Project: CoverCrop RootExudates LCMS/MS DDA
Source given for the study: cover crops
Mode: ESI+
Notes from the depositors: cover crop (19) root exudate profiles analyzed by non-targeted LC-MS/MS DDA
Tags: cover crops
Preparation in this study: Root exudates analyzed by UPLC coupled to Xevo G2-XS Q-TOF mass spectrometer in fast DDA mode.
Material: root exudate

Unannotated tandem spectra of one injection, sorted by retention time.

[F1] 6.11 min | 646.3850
{"mz": [89.0571, 89.0609, 133.0845, 133.0977, 178.1122, 209.0148, 215.1310, 216.1356, 259.1513, 259.1639, 265.1638, 303.1803, 347.1996, 347.2135, 348.2200, 391.2333, 417.1526, 432.1286, 435.2529, 464.1390, 483.1862, 498.3446, 505.1991, 523.3276, 554.9028, 568.3382, 581.9000, 601.7001, 610.3591, 611.3624, 611.3792, 612.3847, 619.2264, 629.3648, 630.3290, 630.3932], "I": [37, 86, 48, 28, 32, 40, 999, 90, 116, 46, 32, 181, 32, 35, 30, 66, 30, 123, 67, 32, 40, 28, 28, 28, 48, 28, 38, 39, 43, 177, 67, 55, 32, 61, 27, 31]}

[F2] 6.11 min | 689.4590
{"mz": [124.0756, 143.0741, 157.1109, 215.9808, 251.1754, 270.1433, 339.2685, 425.1138, 442.9966, 449.6588, 461.2623, 523.8394, 541.3298, 566.8312, 575.8978, 576.3737, 592.3756, 621.4279, 628.9610, 631.8128, 646.8088, 657.9954, 668.0785, 672.4070, 673.0009, 682.9403], "I": [652, 521, 500, 543, 847, 521, 956, 500, 956, 739, 977, 543, 652, 565, 869, 869, 521, 608, 717, 717, 587, 999, 999, 500, 500, 500]}

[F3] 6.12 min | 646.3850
{"mz": [89.0606, 91.0537, 133.0765, 133.0851, 215.1281, 216.1306, 216.1397, 221.1483, 231.1134, 241.1537, 259.1600, 260.1509, 284.2153, 286.1812, 303.1770, 303.1871, 304.1787, 347.2066, 348.2221, 391.2330, 392.2388, 435.2801, 437.2245, 461.0816, 473.1411, 501.6118, 513.2303, 516.7141, 563.5244, 567.3535, 581.4277, 590.8099, 611.3538, 630.3710, 631.9258, 646.3812], "I": [73, 36, 46, 139, 999, 52, 137, 124, 55, 40, 145, 53, 45, 62, 164, 164, 49, 181, 75, 90, 72, 50, 43, 45, 38, 46, 44, 45, 39, 52, 41, 67, 50, 43, 46, 56]}

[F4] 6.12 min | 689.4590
{"mz": [184.0737, 295.0750, 359.1270, 359.1922, 361.1974, 364.0840, 371.2281, 387.9307, 398.1068, 409.1984, 411.2283, 420.2499, 432.2283, 434.1160, 441.6649, 457.9746, 489.8335, 530.1358, 557.5995, 563.3314, 566.8870, 568.3733, 590.9349, 597.3100, 602.4319, 644.8697, 647.3017, 647.8802, 653.4939, 660.9891, 685.1548], "I": [557, 999, 480, 519, 653, 710, 634, 500, 730, 461, 403, 403, 461, 500, 403, 576, 403, 576, 557, 634, 634, 884, 442, 615, 538, 480, 442, 519, 500, 941, 538]}

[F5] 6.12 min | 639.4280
{"mz": [118.0875, 179.1100, 185.0167, 229.1643, 285.1849, 333.0782, 375.0432, 391.2483, 411.1604, 442.0204, 455.3550, 483.2625, 506.3416, 508.0318, 518.8777, 530.6813, 546.7721, 547.2833, 555.9985, 557.0579, 567.8702, 569.4021, 599.0766, 606.0859, 611.8335, 621.3508, 622.3872, 624.9030, 629.3593, 631.4692, 631.7787, 634.6071], "I": [416, 683, 783, 566, 766, 566, 882, 599, 483, 449, 416, 550, 483, 466, 500, 516, 666, 516, 449, 516, 466, 416, 516, 749, 483, 833, 416, 666, 799, 650, 999, 550]}

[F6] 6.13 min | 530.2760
{"mz": [182.1622, 205.1527, 209.1717, 210.1150, 221.2058, 306.1695, 344.2615, 353.1225, 356.1707, 383.2404, 423.6513, 439.3753, 448.9997, 457.1843, 488.9797, 489.1933, 490.1986, 499.2738], "I": [454, 494, 585, 636, 363, 363, 464, 999, 394, 363, 363, 434, 373, 373, 313, 505, 363, 373]}

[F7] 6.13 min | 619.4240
{"mz": [106.0395, 191.1139, 207.0800, 233.1879, 240.1275, 262.1382, 268.2138, 270.1450, 319.1850, 327.1347, 341.2419, 360.1120, 392.2798, 403.2062, 432.1682, 437.3047, 443.1208, 457.3362, 465.3414, 491.1665, 499.8776, 533.3740, 546.4287, 554.5942, 566.2643, 572.0121, 578.2797, 583.1497, 587.3973, 592.2308, 597.1225, 601.2379, 607.7394, 607.8937, 610.8934, 610.9492], "I": [310, 830, 690, 408, 493, 872, 296, 352, 310, 324, 296, 436, 464, 296, 521, 352, 296, 493, 338, 352, 450, 380, 479, 310, 310, 352, 352, 338, 479, 535, 310, 999, 352, 507, 577, 464]}

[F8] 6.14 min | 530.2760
{"mz": [89.0632, 100.1135, 102.0681, 204.1556, 228.1619, 248.1817, 268.8984, 303.1465, 323.1029, 344.1912, 345.1960, 346.2887, 350.2094, 354.2966, 382.1916, 410.0540, 446.2138, 450.9031, 451.4746, 472.8142, 482.6624, 484.2602, 502.1246, 508.3116, 520.3124], "I": [584, 493, 506, 402, 506, 791, 389, 376, 415, 415, 519, 441, 493, 441, 389, 532, 558, 999, 402, 467, 532, 545, 804, 389, 441]}

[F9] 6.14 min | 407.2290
{"mz": [96.0775, 100.1149, 109.1068, 112.1106, 114.0883, 114.0956, 150.0911, 192.1095, 196.1742, 197.1884, 205.1042, 210.1139, 210.1432, 210.1566, 214.1984, 220.1860, 250.1828, 251.1332, 268.2276, 276.7235, 281.2035, 289.1468, 333.1660, 335.1475, 347.1854, 350.1991, 350.2164, 367.1689, 373.1334, 389.2254, 389.2485, 390.2296, 390.2460, 392.8705, 396.3257, 399.9793], "I": [56, 63, 115, 156, 77, 351, 63, 77, 167, 115, 59, 56, 70, 61, 66, 56, 99, 66, 233, 59, 63, 63, 75, 111, 75, 68, 163, 59, 59, 999, 136, 86, 124, 59, 79, 77]}

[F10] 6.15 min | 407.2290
{"mz": [100.1142, 107.9755, 114.0850, 127.1165, 128.0676, 154.0526, 155.1279, 182.1508, 206.1054, 210.1529, 217.1227, 229.0728, 234.0854, 249.1253, 261.7118, 268.2174, 273.0844, 282.0972, 285.2443, 308.1893, 320.8530, 323.0796, 324.7643, 327.2801, 331.1913, 334.1877, 349.1877, 349.2008, 361.4133, 367.1461, 367.1967, 367.2169, 389.2290, 389.2597, 390.2282, 391.8350], "I": [128, 54, 87, 87, 64, 64, 84, 76, 56, 85, 56, 58, 58, 62, 120, 192, 56, 115, 58, 72, 58, 179, 66, 78, 64, 66, 58, 280, 56, 75, 60, 58, 999, 85, 120, 68]}

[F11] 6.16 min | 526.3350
{"mz": [99.0462, 112.1137, 149.0266, 159.1202, 174.0583, 213.1337, 214.1458, 249.1457, 255.2163, 268.9273, 283.0588, 295.1110, 301.0826, 305.0980, 317.1078, 332.2408, 342.2565, 381.2991, 390.3479, 404.2373, 417.2526, 427.2723, 428.1279, 455.7195, 477.7123, 486.1763, 486.2188, 488.3221, 500.0474, 510.2646, 519.8302], "I": [360, 760, 264, 232, 456, 368, 200, 296, 264, 328, 208, 320, 320, 304, 369, 200, 320, 352, 368, 224, 288, 424, 200, 384, 544, 312, 280, 240, 999, 304, 208]}

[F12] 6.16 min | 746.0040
{"mz": [140.0755, 209.1328, 242.0747, 261.1299, 297.1650, 372.2424, 375.2310, 411.1782, 435.7982, 459.0652, 500.7007, 541.1632, 549.2153, 565.1652, 569.0877, 572.2195, 584.3609, 586.4225, 624.3319, 657.3791, 674.7353, 697.9236, 698.8602, 710.9901, 718.4016, 718.8405, 719.0656, 734.4393, 736.8485, 737.4340], "I": [731, 609, 487, 609, 487, 560, 706, 731, 560, 585, 512, 487, 512, 512, 901, 487, 804, 999, 901, 487, 877, 487, 487, 512, 560, 487, 609, 512, 585, 682]}

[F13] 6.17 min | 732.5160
{"mz": [177.0972, 426.2811, 533.8602, 539.8676, 614.2174, 637.9098, 702.5035, 728.3923, 732.5248], "I": [10, 7, 7, 22, 6, 5, 6, 7, 999]}

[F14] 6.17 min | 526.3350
{"mz": [157.0999, 163.0882, 171.1030, 207.0713, 226.1511, 234.0850, 245.0391, 251.0934, 255.1231, 264.1976, 265.1031, 268.2257, 268.7278, 295.1138, 296.1824, 321.0863, 322.1898, 328.2844, 361.2124, 363.0806, 399.3970, 404.1413, 414.7281, 425.0829, 428.9641, 434.2463, 436.3274, 440.3328, 444.3490, 448.3300, 449.2005, 471.3469, 499.3431, 509.2907], "I": [166, 155, 155, 172, 230, 184, 172, 999, 207, 166, 218, 161, 270, 350, 201, 356, 155, 166, 161, 166, 155, 391, 149, 155, 195, 184, 178, 172, 293, 178, 178, 161, 178, 247]}

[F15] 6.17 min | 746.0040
{"mz": [117.0523, 157.1243, 179.0818, 222.1164, 227.0757, 273.1283, 295.1679, 304.0762, 321.1552, 363.2343, 367.1270, 368.0692, 418.2975, 433.2788, 434.2099, 454.7509, 501.2670, 513.1481, 516.7780, 554.2361, 564.8861, 576.1963, 592.2704, 657.0169, 669.8782, 694.4092, 698.2410, 729.1732, 736.4095, 736.9071, 737.9531, 746.0126], "I": [10, 11, 12, 16, 16, 10, 13, 10, 17, 9, 12, 11, 12, 27, 13, 22, 10, 20, 9, 23, 12, 10, 12, 15, 9, 11, 11, 10, 14, 9, 13, 999]}

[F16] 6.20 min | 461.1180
{"mz": [149.0255, 189.0538, 197.0453, 207.0665, 208.0766, 247.0574, 265.1078, 266.1108, 266.1338, 403.1066], "I": [32, 20, 19, 215, 10, 19, 999, 63, 10, 11]}

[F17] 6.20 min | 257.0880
{"mz": [77.0396, 79.0562, 91.0553, 105.0329, 105.0685, 107.0887, 111.0832, 115.0564, 117.0760, 127.0530, 128.0631, 129.0696, 131.0828, 131.0908, 141.0707, 142.0763, 143.0854, 145.0663, 153.0743, 155.0864, 159.0810, 166.0846, 167.0840, 168.0886, 168.0957, 169.0914, 171.0804, 171.1101, 181.0657, 181.1065, 183.1134, 183.1234, 184.1283, 193.1013, 201.1281, 211.1089], "I": [96, 91, 999, 542, 164, 83, 263, 207, 189, 99, 110, 159, 234, 149, 350, 256, 238, 158, 144, 844, 273, 83, 164, 90, 151, 109, 186, 95, 103, 105, 140, 243, 106, 108, 101, 191]}

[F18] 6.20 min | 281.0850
{"mz": [85.9631, 91.0551, 95.0905, 96.9949, 105.0655, 111.0433, 114.0188, 123.0669, 130.0660, 134.0925, 135.0848, 135.1151, 137.1003, 140.0398, 162.1255, 172.0445, 177.0955, 179.1058, 182.0248, 187.0763, 191.1094, 195.0955, 200.0808, 200.2051, 201.0941, 201.1447, 202.0483, 203.0553, 207.1017, 208.1306, 220.1183, 223.1230, 249.0587, 249.0878, 264.1755, 267.1895], "I": [407, 578, 276, 447, 250, 250, 250, 368, 315, 250, 999, 263, 315, 276, 250, 342, 315, 434, 315, 289, 368, 381, 250, 723, 381, 434, 263, 276, 473, 618, 315, 302, 381, 368, 512, 276]}

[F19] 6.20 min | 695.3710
{"mz": [581.1255], "I": [999]}

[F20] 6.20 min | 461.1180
{"mz": [149.0262, 189.0519, 189.0631, 207.0659, 208.0686, 247.0560, 265.1082, 266.1118, 287.1513], "I": [40, 36, 49, 219, 29, 15, 999, 85, 18]}

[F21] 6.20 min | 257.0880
{"mz": [91.0553, 105.0341, 105.0717, 111.0786, 111.0857, 115.0569, 116.0636, 117.0694, 128.0635, 129.0700, 131.0879, 133.0660, 141.0675, 141.0752, 142.0797, 143.0899, 153.0726, 154.0809, 155.0862, 156.0884, 156.0954, 157.0990, 159.0779, 159.0843, 168.0931, 169.0671, 173.0582, 178.0778, 178.0853, 181.0678, 193.1054, 196.0879, 200.1410, 201.1266, 211.1140, 214.1594], "I": [551, 426, 262, 122, 102, 147, 85, 235, 420, 291, 323, 127, 150, 138, 121, 283, 219, 139, 999, 100, 184, 93, 98, 220, 94, 92, 88, 93, 209, 114, 104, 98, 80, 120, 146, 182]}

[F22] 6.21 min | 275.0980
{"mz": [77.0440, 91.0539, 95.0877, 105.0288, 105.0364, 105.0716, 111.0806, 123.0795, 128.0597, 131.0493, 131.0826, 131.0914, 133.0667, 141.0671, 142.0790, 143.0860, 144.9988, 145.0266, 154.0788, 155.0846, 155.0924, 159.0765, 159.0884, 168.0934, 168.1059, 169.0334, 169.1050, 171.0812, 179.0958, 183.1185, 183.1255, 184.1171, 193.1069, 201.1396, 211.1104, 211.1243], "I": [165, 999, 154, 176, 935, 148, 374, 117, 184, 94, 87, 121, 97, 155, 152, 109, 125, 125, 100, 213, 182, 180, 173, 426, 155, 90, 353, 188, 90, 231, 218, 115, 201, 102, 144, 137]}

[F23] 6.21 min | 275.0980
{"mz": [79.0513, 81.0712, 91.0541, 91.0604, 92.0633, 93.0719, 95.0856, 105.0281, 105.0345, 105.0721, 109.0725, 111.0816, 112.0876, 129.0737, 131.0861, 142.0748, 143.0802, 143.0904, 145.0692, 150.0550, 155.0864, 167.0845, 168.0914, 169.0712, 177.0972, 178.0827, 183.1166, 183.1260, 185.0950, 185.1080, 194.1592, 202.1341, 211.1112, 229.1245, 230.1303, 258.2211], "I": [108, 116, 999, 272, 151, 302, 116, 200, 895, 244, 128, 426, 105, 205, 203, 146, 191, 270, 100, 121, 379, 158, 216, 107, 160, 133, 228, 121, 130, 130, 158, 128, 181, 305, 140, 133]}

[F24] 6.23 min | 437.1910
{"mz": [100.1166, 112.1104, 112.1180, 158.1148, 163.1104, 209.1137, 210.1171, 217.1467, 229.0261, 252.1336, 257.0792, 268.0860, 287.0504, 301.6815, 308.2220, 313.1955, 320.2426, 326.2300, 337.0504, 379.2056, 380.1482, 401.1958, 401.2200, 402.1877, 402.2068, 409.2228, 410.2244, 419.2050], "I": [43, 207, 293, 97, 39, 46, 45, 79, 39, 63, 75, 43, 59, 43, 112, 81, 80, 84, 55, 49, 48, 999, 197, 113, 126, 309, 121, 191]}

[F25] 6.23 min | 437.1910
{"mz": [112.1122, 156.0744, 182.1217, 208.1312, 208.1398, 209.1153, 209.1232, 226.1450, 276.1264, 277.1880, 295.1999, 306.1428, 308.2188, 309.2247, 311.0552, 324.1335, 326.2328, 327.2251, 333.7772, 337.1301, 337.1491, 351.2140, 365.2261, 379.2175, 380.1562, 380.1712, 393.2312, 394.2344, 401.1993, 402.1969, 409.2216, 410.2362, 413.2808, 419.2108, 419.2524], "I": [535, 45, 70, 142, 191, 122, 60, 42, 48, 56, 40, 66, 194, 45, 87, 42, 378, 42, 47, 65, 59, 78, 62, 41, 120, 85, 75, 45, 999, 222, 271, 46, 40, 313, 40]}

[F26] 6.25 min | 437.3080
{"mz": [100.1148, 112.1128, 114.0921, 123.0090, 137.0966, 147.1272, 173.0970, 191.1122, 194.0668, 208.1279, 208.1366, 209.1149, 209.1260, 212.7812, 213.0585, 248.1838, 249.1920, 308.2198, 309.2159, 316.2573, 317.0738, 320.1379, 320.2277, 326.2201, 326.2347, 327.2408, 334.6749, 338.1963, 338.2283, 341.2152, 363.1583, 401.1917, 402.2101, 420.2074, 420.2261, 422.3416], "I": [133, 999, 31, 32, 60, 40, 50, 96, 43, 75, 143, 42, 228, 78, 35, 45, 38, 176, 48, 33, 33, 42, 73, 111, 134, 110, 67, 80, 50, 41, 48, 53, 39, 66, 54, 34]}

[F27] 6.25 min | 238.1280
{"mz": [128.0663, 129.0775, 151.1241, 180.0841, 181.0779, 181.0869, 196.1099, 222.1265, 223.1354, 224.1500], "I": [51, 48, 56, 999, 60, 141, 60, 290, 395, 171]}

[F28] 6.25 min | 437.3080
{"mz": [100.1013, 100.1124, 100.1188, 112.1118, 149.0277, 157.0901, 182.1946, 191.1049, 208.1318, 209.1183, 221.0205, 226.1435, 230.1213, 250.2240, 251.0794, 256.9864, 274.1557, 280.0836, 291.1493, 308.2166, 309.2220, 326.2304, 332.1716, 355.2250, 359.2925, 371.2853, 379.2188, 380.1763, 394.2559, 395.3038, 401.2085, 402.1926, 409.2295, 419.1337, 433.2929, 437.3043], "I": [54, 166, 99, 999, 81, 92, 54, 85, 155, 132, 52, 52, 59, 88, 72, 52, 67, 56, 56, 135, 68, 242, 59, 56, 110, 72, 54, 92, 92, 72, 110, 173, 54, 68, 63, 209]}

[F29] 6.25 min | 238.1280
{"mz": [81.0709, 81.0765, 95.0868, 101.1059, 107.0512, 157.1688, 157.1806, 174.0982, 180.0800, 181.0848, 182.0953, 194.0960, 195.1091, 222.1260, 223.1391, 224.1345], "I": [79, 125, 83, 51, 110, 168, 73, 77, 999, 134, 74, 178, 92, 111, 428, 118]}

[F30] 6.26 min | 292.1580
{"mz": [79.0526, 91.0327, 91.0540, 93.0740, 121.0675, 123.9984, 124.9678, 126.0950, 130.0809, 131.0458, 134.0982, 143.0890, 146.9984, 151.1245, 158.0283, 162.0968, 164.0705, 165.1256, 166.1595, 171.0634, 177.0930, 179.0070, 179.0353, 193.0627, 209.0154, 210.9911, 211.0034, 211.0926, 218.1239, 224.1112, 232.0774, 249.1422, 254.1947, 263.1271, 274.1661, 275.1608], "I": [350, 333, 841, 385, 350, 543, 561, 421, 701, 315, 350, 438, 438, 368, 421, 350, 911, 596, 350, 491, 456, 368, 368, 368, 350, 385, 683, 893, 333, 333, 999, 333, 368, 683, 368, 718]}

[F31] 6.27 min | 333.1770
{"mz": [109.1014, 121.0688, 145.1016, 147.0782, 167.0891, 171.0829, 175.1201, 177.0913, 178.0959, 185.1005, 189.1008, 197.0910, 201.0921, 201.1333, 203.1042, 203.1122, 208.0999, 211.1172, 219.1605, 223.1162, 223.1531, 230.1782, 241.1275, 245.1272, 251.0660, 251.1776, 269.1927, 279.1826, 280.1788, 283.2491, 292.1882, 293.1644, 293.2033, 297.1864, 298.1856, 315.1975], "I": [123, 119, 145, 199, 172, 121, 119, 206, 95, 156, 293, 150, 274, 162, 255, 199, 111, 123, 99, 102, 109, 102, 179, 133, 104, 140, 536, 878, 196, 128, 999, 107, 353, 676, 201, 448]}

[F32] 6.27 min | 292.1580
{"mz": [82.0368, 95.0502, 97.0648, 100.1166, 110.9786, 113.9678, 123.0438, 133.1040, 139.0764, 140.0495, 148.0501, 158.0586, 161.1375, 172.0392, 177.0882, 192.0726, 193.0311, 193.0835, 197.1679, 205.0632, 206.1046, 209.0780, 210.1231, 211.0522, 219.1111, 232.1761, 239.1031, 243.1876, 244.1633, 245.1480, 246.1822, 257.1886, 274.2220, 277.0897, 277.1151, 292.1622], "I": [416, 416, 416, 645, 395, 708, 437, 500, 416, 479, 520, 479, 416, 500, 770, 520, 416, 437, 416, 853, 395, 562, 416, 526, 999, 416, 416, 458, 416, 416, 479, 416, 416, 479, 416, 416]}

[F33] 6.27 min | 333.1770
{"mz": [95.0818, 95.0872, 109.1028, 109.1089, 114.0922, 135.1176, 147.0779, 173.0613, 187.1138, 199.1131, 201.0942, 203.1087, 206.1197, 213.0941, 215.1060, 218.1357, 227.1481, 236.1160, 237.1222, 239.1445, 240.1544, 241.1579, 242.1614, 253.1585, 253.1676, 255.1681, 259.1355, 264.1461, 269.1913, 279.1795, 292.1901, 292.2226, 293.1933, 297.1876, 315.1976, 316.2066], "I": [68, 56, 47, 84, 79, 57, 44, 60, 65, 79, 70, 127, 96, 47, 43, 45, 48, 72, 60, 83, 74, 82, 89, 86, 66, 57, 48, 62, 127, 196, 999, 48, 255, 128, 236, 50]}

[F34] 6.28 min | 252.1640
{"mz": [55.0537, 67.0572, 72.0813, 79.0511, 79.0554, 81.0703, 81.0757, 82.0740, 83.0844, 83.0900, 91.0546, 97.1017, 97.1139, 98.1015, 100.1111, 100.1187, 105.0678, 107.0555, 107.0880, 124.1129, 125.0930, 125.1020, 125.1170, 126.1031, 142.1299, 152.1094, 182.1008, 194.0982, 208.1128, 209.1237, 210.1285, 222.1294, 223.1383, 224.2041, 236.1419, 237.1534], "I": [41, 43, 30, 88, 206, 39, 58, 30, 212, 84, 72, 104, 34, 79, 123, 63, 33, 23, 335, 999, 117, 165, 80, 24, 52, 323, 25, 39, 33, 42, 28, 87, 60, 34, 47, 71]}

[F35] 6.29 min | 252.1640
{"mz": [77.0389, 77.0457, 79.0548, 81.0680, 81.0728, 82.0676, 83.0877, 91.0537, 97.1000, 97.1085, 98.0953, 98.0999, 100.0744, 100.1133, 100.1206, 107.0882, 107.0970, 108.0909, 115.0520, 124.1139, 125.1014, 131.0437, 135.0786, 142.1269, 152.1050, 152.1127, 153.1090, 153.1188, 194.0977, 207.0985, 208.1072, 208.1168, 222.1248, 223.1399, 224.1424, 237.1491], "I": [64, 34, 403, 52, 92, 107, 296, 68, 54, 95, 33, 32, 34, 225, 38, 457, 130, 37, 34, 999, 204, 35, 51, 46, 177, 194, 52, 41, 36, 32, 33, 49, 111, 279, 47, 77]}

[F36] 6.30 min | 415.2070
{"mz": [114.0885, 132.0857, 171.1488, 181.0505, 188.0811, 189.1004, 190.1646, 197.0479, 200.1507, 201.1284, 210.1635, 238.0852, 238.1536, 238.1642, 241.0731, 251.0968, 251.1095, 256.1798, 256.1981, 279.2202, 298.1825, 312.1712, 312.1863, 313.1701, 316.1561, 330.1791, 331.2012, 333.0157, 333.1711, 358.1867, 358.2072, 358.2343, 369.1875, 370.2036, 374.2030, 385.2505], "I": [62, 259, 159, 73, 68, 83, 96, 85, 81, 72, 98, 62, 124, 163, 60, 59, 77, 485, 263, 73, 73, 999, 370, 145, 96, 143, 104, 72, 125, 85, 65, 148, 210, 64, 88, 107]}

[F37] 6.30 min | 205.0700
{"mz": [78.0437, 83.0092, 94.0618, 95.0917, 102.0408, 105.0703, 105.9607, 106.0696, 120.0245, 121.0675, 122.1008, 127.0524, 127.0618, 128.0589, 130.0772, 131.0939, 135.1132, 137.0473, 145.0182, 147.0798, 149.1340, 151.0621, 164.0554, 164.0652, 165.0728, 178.0729, 178.0824, 179.0876, 189.0714, 190.0762, 191.0769, 191.0910, 195.0573, 202.0796, 203.0868, 203.0966], "I": [113, 98, 139, 134, 103, 237, 113, 108, 108, 139, 103, 479, 319, 113, 196, 103, 103, 108, 103, 98, 139, 144, 134, 247, 340, 108, 366, 309, 895, 999, 103, 118, 139, 309, 764, 334]}

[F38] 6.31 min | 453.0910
{"mz": [111.0462, 115.0130, 149.0215, 149.0313, 150.0294, 150.0773, 155.1318, 177.0641, 191.1210, 207.0703, 208.0716, 236.0806, 238.1212, 247.0573, 247.0708, 248.0620, 257.0574, 265.1070, 265.1180, 266.1217, 287.0865, 297.9797, 305.0947, 305.1091, 311.8079, 326.2798, 328.1942, 343.2047, 349.1962, 354.2015, 416.3104, 422.2362, 424.2290, 434.7853, 436.2524, 436.2780], "I": [74, 73, 413, 999, 54, 54, 103, 78, 47, 523, 82, 47, 60, 637, 126, 107, 67, 653, 183, 149, 85, 49, 895, 890, 54, 113, 45, 54, 53, 49, 54, 49, 83, 56, 47, 100]}

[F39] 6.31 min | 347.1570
{"mz": [121.0518, 121.0948, 156.0826, 166.1643, 169.0563, 173.1238, 183.0900, 207.0742, 211.0782, 212.1108, 217.0554, 225.0794, 227.1081, 232.0682, 241.1246, 245.1129, 245.1233, 246.1216, 250.1012, 251.1104, 255.1059, 255.1474, 255.1815, 257.2088, 265.1906, 270.1177, 272.1424, 278.1305, 287.1537, 288.2797, 296.1484, 299.1703, 301.2247, 307.1750, 314.1732, 330.2000], "I": [66, 63, 77, 82, 161, 63, 138, 70, 149, 82, 104, 138, 84, 97, 315, 703, 999, 152, 66, 127, 120, 213, 79, 104, 134, 84, 149, 82, 77, 66, 68, 111, 70, 82, 68, 66]}

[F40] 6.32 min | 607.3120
{"mz": [177.0547, 218.1537, 278.2174, 310.1058, 343.9226, 360.1335, 389.1362, 397.2975, 403.8828, 407.2562, 419.1000, 423.2430, 446.2026, 506.2518, 509.0078, 525.1213, 526.2133, 526.2312, 543.2701, 555.3141, 561.0458, 567.1500, 567.7908, 591.3548, 596.0038, 596.2212, 599.3954], "I": [978, 766, 532, 510, 595, 787, 702, 595, 702, 553, 999, 532, 553, 595, 680, 680, 532, 532, 489, 808, 510, 574, 957, 617, 850, 595, 702]}
